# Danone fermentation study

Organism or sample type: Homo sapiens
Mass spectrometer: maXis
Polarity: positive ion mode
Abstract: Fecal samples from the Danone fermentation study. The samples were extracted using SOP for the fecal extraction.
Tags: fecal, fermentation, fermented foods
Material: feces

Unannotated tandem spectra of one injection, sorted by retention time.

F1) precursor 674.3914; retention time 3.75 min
Peak m/z	intensity
674.3929	1.000
549.3077	0.391
424.2226	0.250
257.1293	0.107
550.3163	0.090
423.2107	0.073
425.2296	0.068
672.3636	0.049
365.1364	0.044
211.1213	0.039

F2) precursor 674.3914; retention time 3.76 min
Peak m/z	intensity
674.3930	1.000
549.3059	0.179
424.2225	0.129
257.1289	0.076
550.3148	0.061
365.1351	0.048
423.2126	0.048
672.3818	0.031
425.2280	0.028
291.1719	0.028

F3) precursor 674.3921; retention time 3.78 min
Peak m/z	intensity
674.3925	1.000
549.3081	0.252
424.2241	0.230
550.3127	0.130
257.1322	0.115
423.2152	0.063
258.1335	0.056
425.2267	0.051
365.1400	0.042
364.2313	0.028

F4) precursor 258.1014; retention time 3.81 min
Peak m/z	intensity
258.1049	1.000
215.0253	0.761
163.0737	0.445
240.1388	0.406
197.0057	0.394
164.0750	0.374
165.0814	0.258
176.0691	0.219
124.0770	0.206
109.0998	0.200

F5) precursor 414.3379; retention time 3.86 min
Peak m/z	intensity
414.3408	1.000
149.0633	0.225
151.0738	0.208
412.2821	0.130
305.1719	0.127
167.0687	0.124
359.2214	0.121
261.0986	0.117
303.0938	0.111
177.1239	0.107

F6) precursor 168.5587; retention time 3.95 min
Peak m/z	intensity
105.0344	1.000
157.0515	0.451
166.0604	0.229
164.9841	0.135
112.0742	0.125
102.9685	0.115
133.0184	0.094
151.1500	0.088
101.0268	0.084
130.9804	0.077

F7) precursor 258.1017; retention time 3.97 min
Peak m/z	intensity
258.1028	1.000
215.0229	0.440
197.0125	0.346
163.0765	0.254
197.0846	0.228
179.0025	0.211
164.0799	0.179
105.0342	0.164
206.0887	0.151
160.9927	0.108

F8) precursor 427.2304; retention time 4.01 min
Peak m/z	intensity
427.2345	1.000
425.2380	0.167
387.2104	0.162
179.0016	0.145
343.1931	0.130
306.1410	0.117
301.1167	0.108
259.1112	0.100
211.1051	0.097
123.0432	0.089

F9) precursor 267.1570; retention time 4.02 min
Peak m/z	intensity
267.1568	1.000
105.0340	0.049
155.9884	0.047
173.1005	0.037
221.1604	0.035
168.9976	0.034
197.0123	0.034
138.0558	0.033
259.2218	0.033
232.0443	0.032

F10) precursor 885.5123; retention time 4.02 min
Peak m/z	intensity
885.5132	1.000
760.4259	0.280
343.1628	0.218
635.3408	0.185
761.4280	0.102
883.4981	0.099
636.3521	0.081
509.2540	0.073
510.2643	0.056
344.1640	0.034

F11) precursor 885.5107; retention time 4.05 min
Peak m/z	intensity
885.5137	1.000
635.3456	0.226
760.4293	0.184
343.1640	0.165
636.3450	0.120
761.4254	0.104
510.2602	0.095
883.4922	0.091
344.1645	0.056
509.2567	0.041

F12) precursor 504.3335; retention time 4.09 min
Peak m/z	intensity
504.3362	1.000
267.1609	0.687
444.3122	0.567
261.1114	0.366
161.1339	0.316
273.2235	0.159
262.1127	0.158
265.1312	0.108
445.3141	0.103
210.1106	0.102

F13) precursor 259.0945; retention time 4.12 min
Peak m/z	intensity
259.0944	1.000
258.1060	0.008

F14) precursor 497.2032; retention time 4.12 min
Peak m/z	intensity
259.0941	1.000
261.1108	0.481
260.0964	0.116
497.2012	0.077

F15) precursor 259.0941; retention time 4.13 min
Peak m/z	intensity
259.0943	1.000

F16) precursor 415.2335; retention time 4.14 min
Peak m/z	intensity
415.2295	1.000
125.0952	0.250
97.1031	0.118
189.1169	0.109
227.1258	0.103
261.1089	0.095
259.0949	0.092
175.1140	0.045
228.1306	0.041
395.2451	0.040

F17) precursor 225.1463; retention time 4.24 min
Peak m/z	intensity
225.1433	1.000
127.1064	0.203
109.0991	0.192
99.0462	0.182
146.0600	0.120
223.1373	0.120
149.0870	0.113
180.0463	0.110
180.1101	0.107
187.0740	0.096

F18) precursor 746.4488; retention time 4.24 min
Peak m/z	intensity
746.4508	1.000
83.0510	0.167
433.2116	0.159
169.1010	0.151
744.4311	0.151
329.1820	0.141
209.0856	0.128
337.1044	0.125
618.1050	0.125
215.1535	0.115

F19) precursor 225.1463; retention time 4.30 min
Peak m/z	intensity
225.1465	1.000
207.1361	0.179
209.1619	0.141
202.0979	0.134
151.1135	0.128
211.1091	0.128
163.0881	0.121
138.0665	0.118
95.0499	0.112
169.0616	0.109

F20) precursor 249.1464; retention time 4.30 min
Peak m/z	intensity
249.1467	1.000
215.0227	0.087
165.0887	0.082
113.9105	0.073
117.0326	0.073
213.1592	0.073
247.0604	0.071
206.0925	0.066
143.1009	0.059
173.1540	0.059

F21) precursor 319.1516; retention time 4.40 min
Peak m/z	intensity
319.1538	1.000
197.1109	0.087
150.0675	0.065
247.0903	0.052
317.1736	0.052
210.0763	0.048
149.0592	0.047
208.9916	0.047
253.2140	0.045
241.1336	0.042

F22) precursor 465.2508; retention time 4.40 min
Peak m/z	intensity
463.2645	1.000
261.1126	0.345
147.0441	0.333
144.0861	0.280
249.1081	0.274
433.3073	0.274
279.0961	0.256
193.1148	0.238
323.1401	0.238
335.2127	0.238

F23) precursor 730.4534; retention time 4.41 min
Peak m/z	intensity
730.4533	1.000
605.3714	0.166
480.2856	0.160
606.3716	0.099
313.1894	0.066
479.2788	0.054
481.2931	0.049
419.2580	0.046
728.4231	0.042
407.2478	0.040

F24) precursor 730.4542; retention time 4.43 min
Peak m/z	intensity
730.4567	1.000
480.2866	0.173
605.3708	0.150
606.3788	0.075
313.1931	0.074
479.2694	0.042
481.2855	0.042
607.3751	0.038
343.1622	0.035
606.2851	0.032

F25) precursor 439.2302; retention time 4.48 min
Peak m/z	intensity
439.2281	1.000
437.2837	0.310
436.2778	0.242
141.0658	0.190
437.1412	0.181
189.1096	0.152
437.1889	0.152
321.1832	0.148
219.0730	0.139
163.0752	0.132

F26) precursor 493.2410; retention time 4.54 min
Peak m/z	intensity
493.2451	1.000
149.0978	0.157
490.3250	0.144
491.2849	0.142
491.3279	0.114
165.0935	0.109
477.3173	0.109
183.1409	0.102
312.3428	0.099
183.1102	0.090

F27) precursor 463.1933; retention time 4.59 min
Peak m/z	intensity
463.1913	1.000
344.1891	0.063
461.2170	0.062
78.8780	0.050
447.2817	0.048
461.2663	0.045
461.1836	0.040
385.2085	0.035
299.1068	0.034
311.0909	0.034

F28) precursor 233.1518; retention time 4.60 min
Peak m/z	intensity
233.1514	1.000
209.0421	0.197
231.2523	0.139
105.0334	0.100
203.9719	0.080
201.0016	0.078
231.1885	0.078
154.0804	0.072
143.0018	0.066
178.1735	0.066

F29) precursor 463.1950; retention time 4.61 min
Peak m/z	intensity
463.1926	1.000
461.2553	0.087
347.1139	0.070
251.1187	0.043
102.9394	0.039
133.0993	0.037
233.0803	0.037
149.0553	0.031
121.1059	0.029
403.2640	0.029

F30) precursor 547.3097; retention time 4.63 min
Peak m/z	intensity
337.1042	1.000
529.3020	0.247
338.1072	0.244
545.3392	0.240
359.2062	0.150
245.1405	0.140
227.1275	0.128
291.1270	0.118
387.2279	0.112
277.1841	0.107

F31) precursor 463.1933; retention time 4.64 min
Peak m/z	intensity
463.1952	1.000
347.1105	0.104
461.2603	0.027
348.1104	0.025
159.1182	0.020
273.1616	0.017
402.2293	0.017
260.1341	0.015
102.0691	0.014
233.0750	0.014

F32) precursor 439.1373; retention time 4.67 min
Peak m/z	intensity
439.1352	1.000
149.0619	0.241
163.0751	0.210
123.0420	0.139
270.2141	0.139
437.1783	0.122
142.9431	0.115
227.1367	0.115
436.2742	0.115
359.7873	0.112

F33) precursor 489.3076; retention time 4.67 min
Peak m/z	intensity
489.3041	1.000
133.1013	0.133
261.1108	0.124
143.0871	0.121
487.1830	0.110
126.0931	0.107
413.2844	0.105
277.1828	0.100
181.0637	0.098
451.1996	0.089

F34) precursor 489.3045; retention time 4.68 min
Peak m/z	intensity
489.3019	1.000
487.3150	0.111
269.1390	0.091
487.2366	0.088
261.0537	0.065
180.0441	0.064
335.2286	0.064
173.1389	0.061
137.0995	0.053
417.0981	0.053

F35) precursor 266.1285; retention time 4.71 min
Peak m/z	intensity
182.0343	1.000
210.0609	0.640
238.0974	0.606
163.0105	0.519
191.0352	0.510
219.0561	0.361
237.0625	0.322
149.0135	0.312
154.0032	0.284
89.0258	0.274

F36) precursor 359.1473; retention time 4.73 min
Peak m/z	intensity
359.1450	1.000
105.0325	0.139
163.0754	0.133
341.1963	0.085
236.1640	0.075
343.7114	0.071
257.1154	0.068
249.8934	0.066
213.1319	0.061
286.1731	0.059

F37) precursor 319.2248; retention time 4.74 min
Peak m/z	intensity
319.2228	1.000
115.0488	0.150
261.1137	0.135
317.1329	0.126
155.0635	0.106
215.1438	0.099
151.0574	0.094
139.1494	0.091
250.1195	0.086
207.1330	0.084

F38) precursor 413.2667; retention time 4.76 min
Peak m/z	intensity
413.2692	1.000
411.2747	0.144
360.2879	0.089
353.1896	0.078
209.1261	0.074
267.1191	0.074
353.0797	0.074
370.0445	0.070
241.1583	0.068
272.1468	0.068

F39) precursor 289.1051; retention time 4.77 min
Peak m/z	intensity
289.1064	1.000
284.0687	0.113
129.0587	0.107
267.0866	0.104
275.0130	0.104
236.1804	0.101
176.0107	0.095
123.0791	0.089
221.0635	0.089
177.1294	0.086

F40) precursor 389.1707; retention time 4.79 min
Peak m/z	intensity
389.1714	1.000
373.2309	0.139
342.1301	0.114
358.6860	0.097
309.2604	0.094
281.7325	0.092
387.2618	0.089
187.1484	0.084
127.0191	0.082
275.1747	0.082

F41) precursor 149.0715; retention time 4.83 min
Peak m/z	intensity
105.0334	1.000
135.1046	0.641
130.0095	0.147
105.0069	0.125
111.0046	0.087

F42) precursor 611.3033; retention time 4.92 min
Peak m/z	intensity
611.3077	1.000
365.1363	0.218
609.3438	0.203
337.1015	0.106
351.2068	0.104
294.2140	0.101
413.2584	0.081
423.1999	0.078
165.1319	0.076
345.2103	0.073

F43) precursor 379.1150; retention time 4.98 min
Peak m/z	intensity
379.1175	1.000
377.2319	0.137
201.1686	0.052
345.2497	0.051
105.0235	0.050
179.1137	0.048
366.8654	0.048
356.6544	0.043
282.0015	0.041
314.1611	0.037

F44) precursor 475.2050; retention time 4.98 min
Peak m/z	intensity
163.0774	1.000
475.2090	0.564
149.0224	0.366
105.0324	0.249
89.0619	0.206
173.1305	0.179
361.1293	0.160
193.0901	0.152
295.1339	0.139
168.0681	0.136

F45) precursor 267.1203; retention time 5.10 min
Peak m/z	intensity
267.1186	1.000
249.1820	0.089
211.0652	0.073
107.0845	0.067
209.1150	0.067
81.0721	0.060
248.1691	0.060
79.0532	0.056
181.0118	0.050
249.1447	0.050

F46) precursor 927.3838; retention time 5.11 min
Peak m/z	intensity
927.3849	1.000
867.3600	0.140
923.0150	0.081
868.3757	0.062
807.3422	0.057
365.2130	0.054
567.2578	0.042
627.2753	0.040
687.3029	0.036
869.3793	0.028

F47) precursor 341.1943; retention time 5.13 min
Peak m/z	intensity
341.1925	1.000
163.0773	0.219
105.0352	0.062
339.1019	0.055
121.0615	0.053
339.2668	0.050
112.8913	0.049
194.0826	0.049
105.0091	0.048
164.0786	0.046

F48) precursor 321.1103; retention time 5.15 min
Peak m/z	intensity
321.1100	1.000
145.0848	0.082
319.1884	0.080
127.0822	0.054
249.1580	0.047
301.1964	0.047
226.1326	0.040
247.1499	0.038
89.0227	0.036
110.1093	0.035

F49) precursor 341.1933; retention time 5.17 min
Peak m/z	intensity
341.1946	1.000
163.0768	0.142
285.1258	0.049
339.1140	0.038
339.1796	0.032
307.2225	0.025
105.0326	0.021
287.1166	0.021
205.0228	0.014
229.0676	0.014

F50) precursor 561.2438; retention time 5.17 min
Peak m/z	intensity
561.2405	1.000
501.2246	0.257
559.3102	0.198
445.1348	0.101
321.1638	0.095
293.1769	0.083
559.3587	0.082
189.1063	0.080
359.2238	0.080
441.2050	0.075

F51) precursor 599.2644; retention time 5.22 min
Peak m/z	intensity
311.1287	1.000
599.2684	0.811
597.3310	0.316
365.1401	0.215
596.3091	0.178
142.9399	0.152
597.2939	0.146
312.1301	0.141
366.1379	0.129
313.1250	0.125

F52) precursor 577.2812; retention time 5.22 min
Peak m/z	intensity
311.1266	1.000
337.1054	0.720
365.1372	0.378
261.1119	0.343
338.1084	0.237
575.3223	0.171
556.3227	0.104
262.1174	0.096
575.3579	0.093
312.1438	0.086

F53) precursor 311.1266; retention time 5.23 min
Peak m/z	intensity
311.1259	1.000
142.9391	0.399
293.2203	0.116
309.1357	0.074
195.1412	0.072
276.2031	0.060
119.0859	0.057
147.1228	0.053
98.0350	0.049
295.1905	0.042

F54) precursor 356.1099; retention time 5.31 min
Peak m/z	intensity
149.0597	1.000
356.1093	0.275
105.0341	0.154
311.0857	0.044
215.0252	0.040
197.0156	0.040

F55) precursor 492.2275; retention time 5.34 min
Peak m/z	intensity
334.0970	1.000
149.0599	0.190
335.0992	0.121
105.0342	0.089
475.1081	0.071
215.0237	0.060
197.0130	0.059
179.0005	0.051
371.0784	0.041

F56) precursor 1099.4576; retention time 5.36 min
Peak m/z	intensity
1099.4601	1.000
1039.4301	0.160
919.3970	0.068
979.4083	0.052
1040.4220	0.050
859.3591	0.042
799.3532	0.035
169.1038	0.032
980.4123	0.032
205.1014	0.029

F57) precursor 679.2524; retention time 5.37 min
Peak m/z	intensity
365.1358	1.000
337.1053	0.870
366.1381	0.207
677.4434	0.204
338.1082	0.117
367.1437	0.063
363.1190	0.059
361.2363	0.057
677.3544	0.054
149.0583	0.047

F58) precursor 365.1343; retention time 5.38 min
Peak m/z	intensity
365.1382	1.000
363.1169	0.079
206.1307	0.055
115.0422	0.049
162.1411	0.046
363.2076	0.046
277.1895	0.042
313.1035	0.042
303.0929	0.036
123.0289	0.034

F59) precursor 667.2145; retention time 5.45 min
Peak m/z	intensity
337.1051	1.000
339.2510	0.150
338.1082	0.149
353.0984	0.104
373.2257	0.080
233.0784	0.051

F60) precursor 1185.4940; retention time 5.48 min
Peak m/z	intensity
1185.4945	1.000
1125.4712	0.092
1065.4524	0.089
1005.4353	0.074
1126.4757	0.070
1067.4540	0.058
945.4110	0.046
563.3047	0.046
885.3957	0.043
1006.4490	0.040

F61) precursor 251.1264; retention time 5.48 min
Peak m/z	intensity
251.1285	1.000
152.1595	0.050
231.8295	0.047
217.1587	0.046
195.0326	0.035
195.1056	0.034
133.1071	0.032
235.2488	0.032
83.0508	0.029
109.0657	0.028

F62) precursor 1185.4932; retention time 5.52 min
Peak m/z	intensity
1185.4958	1.000
1125.4810	0.094
1126.4872	0.074
1005.4267	0.065
945.4141	0.052
1066.4565	0.050
1065.4393	0.047
1006.4313	0.046
765.3472	0.035
183.1155	0.035

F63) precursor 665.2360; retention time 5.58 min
Peak m/z	intensity
351.1201	1.000
337.1049	0.773
352.1223	0.212
338.1098	0.116
353.1258	0.045

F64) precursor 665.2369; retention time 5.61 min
Peak m/z	intensity
351.1204	1.000
337.1048	0.988
352.1237	0.234
338.1064	0.201
663.4310	0.152
339.1098	0.044

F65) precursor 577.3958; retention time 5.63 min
Peak m/z	intensity
577.3914	1.000
337.1047	0.532
261.1098	0.260
338.1059	0.143
365.1381	0.066
89.0594	0.058
262.1098	0.050
575.3475	0.049
339.1070	0.026
365.1808	0.026

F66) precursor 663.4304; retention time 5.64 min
Peak m/z	intensity
663.4289	1.000
337.1022	0.688
351.1207	0.608
338.1065	0.272
661.3933	0.249
133.0843	0.121
661.8992	0.117
660.4859	0.113
89.0589	0.105
144.0784	0.105

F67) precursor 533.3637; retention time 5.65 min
Peak m/z	intensity
533.3676	1.000
149.0612	0.686
307.1192	0.197
193.0872	0.165
105.0349	0.086
351.1437	0.084
531.3488	0.059
150.0638	0.055
308.1231	0.045

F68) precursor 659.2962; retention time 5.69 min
Peak m/z	intensity
345.1803	1.000
337.1050	0.570
346.1842	0.174
331.1915	0.053
338.1071	0.051
347.1833	0.051

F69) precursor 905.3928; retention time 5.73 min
Peak m/z	intensity
905.3845	1.000
845.3732	0.340
846.3684	0.166
605.2741	0.156
665.3104	0.155
209.1366	0.130
347.1751	0.103
291.1142	0.101
117.0623	0.095
903.5455	0.094

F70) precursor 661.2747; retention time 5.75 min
Peak m/z	intensity
347.1606	1.000
337.1049	0.493
338.1060	0.213
345.1765	0.129
348.1674	0.124
291.1007	0.098
659.3937	0.063
351.1858	0.060
349.1767	0.049
91.0515	0.048

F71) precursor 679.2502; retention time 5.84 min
Peak m/z	intensity
337.1044	1.000
365.1361	0.569
338.1084	0.181
366.1390	0.114
676.9041	0.066
676.4034	0.057
677.4088	0.042

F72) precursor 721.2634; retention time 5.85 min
Peak m/z	intensity
365.1362	1.000
379.1155	0.527
366.1396	0.259
163.0759	0.233
380.1172	0.161
381.1134	0.071

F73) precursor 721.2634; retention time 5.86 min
Peak m/z	intensity
365.1354	1.000
379.1161	0.644
366.1400	0.236
163.0756	0.188
380.1171	0.113

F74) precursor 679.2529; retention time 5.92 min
Peak m/z	intensity
365.1368	1.000
337.1062	0.501
366.1388	0.244
338.1088	0.089

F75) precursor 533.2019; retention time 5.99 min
Peak m/z	intensity
362.1280	1.000
163.0762	0.250
503.1357	0.126
363.1308	0.101
105.0343	0.090
399.1125	0.064
149.0601	0.043
215.0235	0.041
301.1098	0.040

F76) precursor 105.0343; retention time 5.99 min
Peak m/z	intensity
105.0342	1.000
77.0392	0.118
95.0494	0.113

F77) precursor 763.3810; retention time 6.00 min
Peak m/z	intensity
421.2324	1.000
365.1347	0.274
422.2372	0.231
419.2785	0.084
321.1454	0.083
366.1389	0.047

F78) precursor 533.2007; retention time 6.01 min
Peak m/z	intensity
362.1284	1.000
163.0753	0.177
503.1382	0.158
363.1317	0.116
105.0335	0.106
399.1110	0.090
521.1472	0.064
215.0237	0.052
301.1103	0.052
504.1396	0.050

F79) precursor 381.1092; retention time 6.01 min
Peak m/z	intensity
381.1097	1.000
121.0969	0.146
379.2584	0.143
365.2709	0.127
99.0810	0.118
156.0945	0.112
301.2545	0.109
239.1733	0.099
137.1155	0.096
181.1227	0.090

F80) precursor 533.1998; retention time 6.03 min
Peak m/z	intensity
362.1280	1.000
363.1331	0.144
163.0772	0.126
503.1383	0.116
105.0345	0.080
521.1452	0.068
399.1112	0.066
215.0237	0.050
504.1379	0.048
301.1093	0.044

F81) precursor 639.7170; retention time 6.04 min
Peak m/z	intensity
639.7112	1.000
638.0580	0.268
637.7228	0.216
89.0608	0.199
133.0870	0.129
177.1118	0.101
365.1366	0.090
188.1016	0.077
637.3728	0.070
85.1029	0.068

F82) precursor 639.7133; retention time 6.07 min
Peak m/z	intensity
639.7118	1.000
637.7249	0.239
638.0609	0.199
89.0608	0.110
177.1124	0.096
133.0869	0.081
632.0492	0.051
637.4056	0.050
636.9042	0.042
247.2073	0.041

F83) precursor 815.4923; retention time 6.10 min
Peak m/z	intensity
815.4891	1.000
813.0129	0.299
813.5128	0.251
133.0860	0.045
89.0607	0.036
177.1120	0.029
291.2299	0.023
247.2063	0.021
804.4996	0.021
772.4340	0.018

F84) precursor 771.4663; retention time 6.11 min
Peak m/z	intensity
771.4637	1.000
768.9864	0.285
769.4881	0.256
133.0858	0.052
177.1126	0.045
89.0612	0.030
291.2314	0.026
221.1387	0.021
247.2059	0.020
760.9718	0.020

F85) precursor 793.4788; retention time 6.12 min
Peak m/z	intensity
793.4776	1.000
790.9991	0.234
791.5024	0.219
133.0865	0.043
89.0608	0.037
177.1148	0.027
291.2341	0.020
247.2048	0.018
782.4830	0.017
727.4408	0.015

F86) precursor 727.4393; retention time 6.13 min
Peak m/z	intensity
727.4376	1.000
724.9609	0.244
725.4612	0.203
133.0863	0.058
89.0606	0.041
177.1126	0.038
221.1388	0.027
716.4458	0.024
291.2332	0.023
716.9514	0.020

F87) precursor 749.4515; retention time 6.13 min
Peak m/z	intensity
749.4504	1.000
746.9728	0.224
747.4745	0.194
133.0863	0.050
89.0607	0.040
177.1119	0.029
738.4557	0.020
291.2325	0.018
221.1390	0.018
247.2069	0.017

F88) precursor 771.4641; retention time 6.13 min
Peak m/z	intensity
771.4640	1.000
768.9858	0.260
769.4847	0.219
133.0863	0.051
89.0606	0.039
177.1139	0.030
247.2053	0.026
760.4674	0.017
495.2598	0.016
451.2336	0.015

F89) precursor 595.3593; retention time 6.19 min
Peak m/z	intensity
595.3575	1.000
592.8793	0.128
593.3808	0.106
133.0864	0.043
584.3661	0.043
177.1128	0.041
584.8663	0.029
89.0608	0.028
221.1386	0.019
291.2316	0.016

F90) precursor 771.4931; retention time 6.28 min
Peak m/z	intensity
771.4868	1.000
685.3774	0.025
769.4702	0.018
767.5294	0.016
133.0862	0.016
768.9917	0.014
89.0612	0.014
768.5397	0.012
734.9446	0.011
287.1462	0.009

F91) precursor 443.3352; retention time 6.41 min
Peak m/z	intensity
443.3354	1.000
441.3185	0.104
89.0586	0.011
144.0751	0.011
99.1190	0.008
351.1999	0.007
210.1168	0.007
333.1855	0.007
125.0582	0.006
117.0889	0.006

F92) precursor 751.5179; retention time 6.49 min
Peak m/z	intensity
751.5185	1.000
748.5707	0.007

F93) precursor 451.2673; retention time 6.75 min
Peak m/z	intensity
451.2671	1.000
449.2552	0.075
351.7029	0.039
89.0610	0.028
395.1782	0.023
406.1042	0.018
435.3541	0.018
133.0857	0.014
161.0964	0.013
98.9828	0.012

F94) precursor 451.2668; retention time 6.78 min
Peak m/z	intensity
451.2647	1.000
395.2051	0.022
103.0748	0.019
420.2986	0.017
117.0913	0.015
81.0209	0.014
89.0644	0.014
127.1548	0.014
205.0446	0.014
449.2542	0.014

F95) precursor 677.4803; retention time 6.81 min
Peak m/z	intensity
677.4816	1.000
365.1379	0.111
337.1066	0.072
675.4639	0.039
338.1072	0.027
366.1367	0.026
325.2025	0.021
675.3633	0.016
619.4277	0.015
355.2821	0.014

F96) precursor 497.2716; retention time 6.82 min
Peak m/z	intensity
497.2728	1.000
441.2130	0.032
479.3969	0.025
89.0600	0.011
149.0635	0.010
395.2128	0.010
495.3449	0.010
443.3175	0.010
480.3991	0.009
459.2376	0.009

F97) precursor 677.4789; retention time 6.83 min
Peak m/z	intensity
677.4781	1.000
365.1330	0.133
337.1013	0.096
675.4616	0.046
338.1093	0.031
366.1370	0.021
355.2842	0.017
177.1194	0.017
675.5533	0.015
85.1026	0.015

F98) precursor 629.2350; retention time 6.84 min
Peak m/z	intensity
629.2361	1.000
261.1124	0.212
325.1964	0.109
409.1264	0.081
133.0851	0.078
338.1050	0.076
508.1945	0.064
337.1028	0.054
311.2587	0.048
89.0576	0.046

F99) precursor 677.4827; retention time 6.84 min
Peak m/z	intensity
677.4828	1.000
365.1371	0.134
337.1027	0.122
366.1402	0.031
674.5349	0.024
338.1090	0.022
675.4620	0.019
674.4534	0.019
355.2863	0.014
365.0865	0.014

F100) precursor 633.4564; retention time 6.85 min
Peak m/z	intensity
633.4560	1.000
630.2347	0.102
631.4330	0.056
631.2455	0.048
261.1096	0.026
337.1061	0.017
410.1281	0.017
262.1136	0.014
631.1935	0.014
149.0625	0.012

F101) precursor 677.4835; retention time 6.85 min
Peak m/z	intensity
677.4821	1.000
365.1385	0.206
337.1066	0.140
366.1362	0.040
675.4111	0.022
338.0985	0.020
675.4738	0.018
89.0621	0.014
397.3470	0.013
630.7006	0.013

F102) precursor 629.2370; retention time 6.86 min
Peak m/z	intensity
629.2351	1.000
409.1298	0.206
261.1094	0.161
325.1977	0.124
338.1100	0.075
507.1910	0.070
337.1087	0.067
133.0881	0.057
627.4131	0.045
611.4738	0.042

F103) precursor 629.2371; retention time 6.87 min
Peak m/z	intensity
629.2380	1.000
261.1099	0.152
409.1257	0.135
325.1979	0.097
133.0854	0.048
410.1314	0.044
507.1972	0.043
338.1097	0.038
626.3416	0.033
262.1193	0.026

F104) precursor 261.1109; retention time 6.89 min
Peak m/z	intensity
261.1082	1.000
95.0879	0.062
206.1130	0.054
109.1081	0.048
93.0719	0.044
137.1315	0.041
257.0376	0.037
81.0684	0.036
195.0135	0.024
234.0407	0.024

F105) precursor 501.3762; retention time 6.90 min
Peak m/z	intensity
501.3766	1.000
499.3753	0.151
498.2794	0.021
115.0743	0.010
273.1826	0.009
79.0644	0.009
443.3347	0.008
135.0453	0.008
177.1067	0.008
303.1506	0.007

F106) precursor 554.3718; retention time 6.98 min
Peak m/z	intensity
554.3728	1.000
117.0901	0.038
215.1433	0.026
186.1229	0.023
551.6340	0.023
81.9128	0.020
175.1315	0.019
244.1606	0.017
173.1188	0.016
81.0331	0.015

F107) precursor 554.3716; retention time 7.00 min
Peak m/z	intensity
554.3729	1.000
273.1882	0.023
552.2585	0.021
551.6286	0.020
117.0914	0.020
157.1011	0.020
244.1674	0.019
233.1774	0.018
551.2726	0.018
544.4060	0.017

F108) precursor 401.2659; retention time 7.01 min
Peak m/z	intensity
401.2686	1.000
399.3078	0.319
399.2615	0.046
236.2182	0.023
251.9535	0.023
251.1732	0.021
312.2994	0.020
163.0711	0.020
375.9031	0.020
132.9864	0.018

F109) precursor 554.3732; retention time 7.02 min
Peak m/z	intensity
554.3732	1.000
551.2645	0.060
552.2731	0.043
551.3439	0.029
117.0898	0.028
186.1209	0.019
332.2133	0.019
177.1094	0.018
505.3353	0.018
506.8335	0.017

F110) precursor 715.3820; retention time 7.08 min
Peak m/z	intensity
337.1053	1.000
338.1063	0.210
401.2675	0.163
339.1111	0.051

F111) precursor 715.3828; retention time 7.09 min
Peak m/z	intensity
337.1036	1.000
338.1107	0.194
401.2647	0.118
339.1153	0.063

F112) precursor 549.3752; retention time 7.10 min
Peak m/z	intensity
546.4097	1.000
549.3734	0.616
547.4043	0.270
337.1054	0.161
547.3596	0.130
546.3480	0.066
545.4000	0.058

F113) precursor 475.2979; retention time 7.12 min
Peak m/z	intensity
419.2335	1.000
363.1718	0.819
251.0468	0.577
475.3005	0.511
307.1107	0.427
364.1727	0.261
473.3407	0.190
472.3237	0.159
420.2398	0.153
252.0406	0.111

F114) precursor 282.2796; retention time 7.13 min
Peak m/z	intensity
282.2832	1.000
247.2455	0.198
248.2634	0.132
81.0705	0.116
170.1590	0.116
101.0803	0.112
266.2499	0.109
100.1145	0.102
253.1287	0.099
97.1037	0.092

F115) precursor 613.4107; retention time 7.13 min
Peak m/z	intensity
613.4126	1.000
611.4210	0.174
610.3593	0.133
90.0633	0.120
83.0514	0.105
359.1916	0.092
177.1137	0.090
464.2462	0.090
176.0985	0.079
337.3192	0.079

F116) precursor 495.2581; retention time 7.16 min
Peak m/z	intensity
495.2571	1.000
493.3233	0.184
439.1951	0.074
283.1776	0.066
440.1964	0.054
89.0619	0.053
133.0851	0.046
383.1347	0.046
117.0898	0.044
251.0501	0.043

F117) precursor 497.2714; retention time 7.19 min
Peak m/z	intensity
497.2728	1.000
441.2093	0.168
495.3499	0.090
385.1463	0.079
495.2581	0.078
442.2168	0.041
226.9498	0.020
269.1357	0.016
393.1904	0.016
329.0860	0.015

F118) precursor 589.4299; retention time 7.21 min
Peak m/z	intensity
589.4305	1.000
411.3585	0.209
586.8503	0.036
586.2509	0.029
163.1500	0.024
586.3225	0.022
587.8706	0.022
394.3552	0.019
412.3659	0.019
85.0472	0.018
